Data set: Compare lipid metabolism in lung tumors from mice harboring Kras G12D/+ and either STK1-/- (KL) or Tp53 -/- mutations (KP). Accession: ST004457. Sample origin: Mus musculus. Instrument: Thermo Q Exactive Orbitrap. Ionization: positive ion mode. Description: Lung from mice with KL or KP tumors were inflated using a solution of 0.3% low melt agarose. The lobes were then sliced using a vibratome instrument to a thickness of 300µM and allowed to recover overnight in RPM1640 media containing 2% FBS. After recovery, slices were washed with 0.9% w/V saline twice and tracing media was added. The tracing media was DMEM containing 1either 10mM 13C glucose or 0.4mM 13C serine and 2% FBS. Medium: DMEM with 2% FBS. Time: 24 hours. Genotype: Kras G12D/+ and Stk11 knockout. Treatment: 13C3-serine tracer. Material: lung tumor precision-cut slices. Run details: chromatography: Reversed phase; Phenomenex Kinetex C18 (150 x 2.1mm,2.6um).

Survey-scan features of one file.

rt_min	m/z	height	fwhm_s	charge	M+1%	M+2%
10.21	1169.715	1.3e6	5	1	72	28
10.22	606.449	7.6e6	5	1	33	7
10.23	814.559	4.4e6	10	1	45	-
10.23	545.456	3.2e6	5	1	39	-
10.23	727.490	1.1e6	6	1	50	-
10.23	717.470	9.0e5	5	1	38	-
10.23	745.501	8.6e5	6	1	42	-
10.23	751.490	7.8e5	5	1	32	-
10.24	1153.720	1.4e6	5	1	71	36
10.24	734.496	1.3e6	5	1	45	-
10.24	709.479	1.0e6	5	1	28	-
10.24	854.772	7.3e5	17	-	-	-
10.25	722.532	3.1e6	5	1	46	13
10.25	742.470	1.2e6	8	-	-	-
10.25	1156.738	9.8e5	5	1	65	22
10.26	820.548	8.6e6	6	1	51	-
10.26	509.456	1.2e6	4	1	24	-
10.26	649.660	8.2e5	6	1	46	-
10.26	632.464	7.6e5	6	1	42	-
10.27	564.402	9.7e5	5	1	32	-
10.27	780.552	8.8e5	6	1	54	-
10.28	784.512	1.9e6	5	1	44	-
10.28	674.475	7.9e5	10	1	52	-
10.28	698.474	7.4e5	7	1	43	-
10.29	697.657	6.5e6	5	1	47	12
10.29	741.467	3.3e6	7	-	-	-
10.29	595.471	2.2e6	5	1	44	-
10.29	841.642	1.2e6	5	1	65	14
10.29	767.484	9.5e5	7	1	49	-
10.29	573.451	9.1e5	7	1	41	-
10.29	988.941	7.7e5	11	-	-	-
10.31	719.485	7.7e6	9	1	41	11
10.31	889.498	3.1e6	10	1	56	16
10.31	760.512	1.6e6	6	1	46	-
10.31	800.578	1.2e6	13	-	-	-
10.31	528.192	1.0e6	6	1	27	-
10.33	867.516	7.6e6	6	1	57	16
10.33	831.495	5.8e6	5	1	50	12
10.33	893.324	1.3e6	7	1	40	-
10.33	743.486	9.3e5	6	-	-	-
10.33	881.517	8.0e5	7	1	57	23
10.33	898.543	1.4e6	7	1	54	-
10.33	800.531	7.4e5	5	-	-	-
10.34	807.495	2.8e6	6	1	48	-
10.34	758.533	7.2e5	13	1	46	-
10.35	860.543	8.5e6	5	1	54	14
10.35	843.517	4.0e6	5	1	55	18
10.35	536.467	3.2e6	6	1	35	-
10.35	850.542	1.7e6	15	1	54	-
10.35	865.498	1.5e6	6	1	62	-
10.37	819.517	7.0e6	5	1	53	13
10.37	783.495	5.6e6	5	1	46	14
10.37	752.507	1.4e6	7	-	-	-
10.37	732.553	9.6e5	28	1	48	-
10.38	590.478	4.7e6	5	1	39	8
10.38	750.564	3.7e6	6	1	41	11
10.38	841.498	3.0e6	5	1	49	-
10.38	756.517	2.0e6	7	1	46	-
10.38	672.457	8.0e5	6	1	43	-
10.40	1171.731	1.1e6	5	1	71	33
10.40	590.195	9.7e5	4	1	33	-
10.40	535.472	3.0e6	7	1	26	-
10.40	788.544	2.4e6	5	1	46	11
10.40	992.739	1.0e6	7	1	70	25
10.40	824.580	8.4e5	23	-	-	-
10.40	875.789	8.0e5	26	-	-	-
10.40	852.765	7.4e5	38	-	-	-
10.41	753.506	5.5e6	5	1	35	9
10.41	793.500	3.2e6	6	1	46	-
10.41	735.495	2.8e6	5	1	29	8
10.41	771.517	2.4e6	6	-	-	-
10.41	547.519	1.9e6	5	1	44	-
10.41	846.745	1.5e6	73	-	-	-
10.41	815.483	7.1e5	5	1	46	-
10.42	621.487	5.2e6	6	1	43	9
10.42	810.527	5.0e6	6	1	50	-
10.43	540.503	5.6e6	5	1	38	7
10.43	776.580	1.8e6	12	-	-	-
10.43	729.543	1.6e6	4	1	37	-
10.43	853.768	8.2e5	36	-	-	-
10.44	685.479	1.8e6	5	1	38	-
10.44	703.490	1.1e6	5	1	41	-
10.44	857.781	1.1e6	26	-	-	-
10.44	724.512	9.6e5	7	-	-	-
10.44	724.491	9.1e5	7	1	39	-
10.44	855.775	9.0e5	29	-	-	-
10.44	791.483	8.3e5	6	1	50	-
10.45	767.482	6.4e6	5	1	38	-
10.45	798.564	6.1e6	13	1	51	-
10.45	899.770	3.0e6	39	-	-	-
10.45	1489.995	1.6e6	5	1	80	-
10.45	1511.977	1.2e6	4	1	85	-
10.45	721.520	1.0e6	6	-	-	-
10.46	968.769	2.7e6	26	1	72	37
10.46	721.501	1.5e6	6	1	48	-
10.46	725.512	1.4e6	10	1	40	-
10.46	842.590	8.9e5	8	1	63	-
10.46	844.738	7.8e6	27	1	55	-
10.46	673.527	6.5e6	6	1	42	9
10.46	632.464	6.3e6	6	1	36	8
